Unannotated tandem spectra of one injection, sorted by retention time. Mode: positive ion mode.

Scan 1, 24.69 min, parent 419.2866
419.291; I=100
149.020; I=31
359.211; I=11
71.089; I=9
71.093; I=2
121.032; I=2

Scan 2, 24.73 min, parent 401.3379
365.319; I=100
383.320; I=45
336.286; I=33
383.283; I=17
383.347; I=17
366.276; I=11
336.303; I=10

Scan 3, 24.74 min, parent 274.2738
201.044; I=100
173.045; I=14
219.061; I=10
88.078; I=8
128.061; I=5
171.035; I=5
201.069; I=5
183.040; I=4
77.038; I=4
141.063; I=4

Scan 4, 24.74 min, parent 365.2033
365.201; I=100
121.066; I=10
196.927; I=4

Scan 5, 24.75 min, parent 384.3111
72.083; I=100
141.972; I=35

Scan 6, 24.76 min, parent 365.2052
203.017; I=100
259.121; I=56
144.884; I=42

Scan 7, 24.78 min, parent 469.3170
307.275; I=100
111.081; I=95
409.252; I=19
310.927; I=17

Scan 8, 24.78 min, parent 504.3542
307.265; I=100
111.079; I=77
307.245; I=30
309.191; I=15
486.304; I=9
306.259; I=4

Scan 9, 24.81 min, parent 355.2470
266.999; I=100
250.963; I=35
73.049; I=16
277.217; I=16
133.104; I=15
152.069; I=8
119.085; I=7
67.056; I=6
226.077; I=5
165.070; I=4

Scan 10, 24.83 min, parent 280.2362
150.028; I=100
149.022; I=96
121.028; I=21
202.045; I=14
66.041; I=11
201.045; I=10
122.030; I=7
156.896; I=7
93.036; I=6
201.036; I=6

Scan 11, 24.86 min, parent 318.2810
318.284; I=100
282.256; I=95
274.280; I=43
114.069; I=20
72.939; I=18
256.274; I=11
300.276; I=8
156.884; I=6
256.253; I=4

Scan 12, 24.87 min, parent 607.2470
607.259; I=100
607.298; I=21
607.369; I=10
607.224; I=7
607.328; I=3

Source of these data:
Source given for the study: vinegar
Mass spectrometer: Agilent 5977B,  TripleTOF5600
Material: commercial vinegar
Study: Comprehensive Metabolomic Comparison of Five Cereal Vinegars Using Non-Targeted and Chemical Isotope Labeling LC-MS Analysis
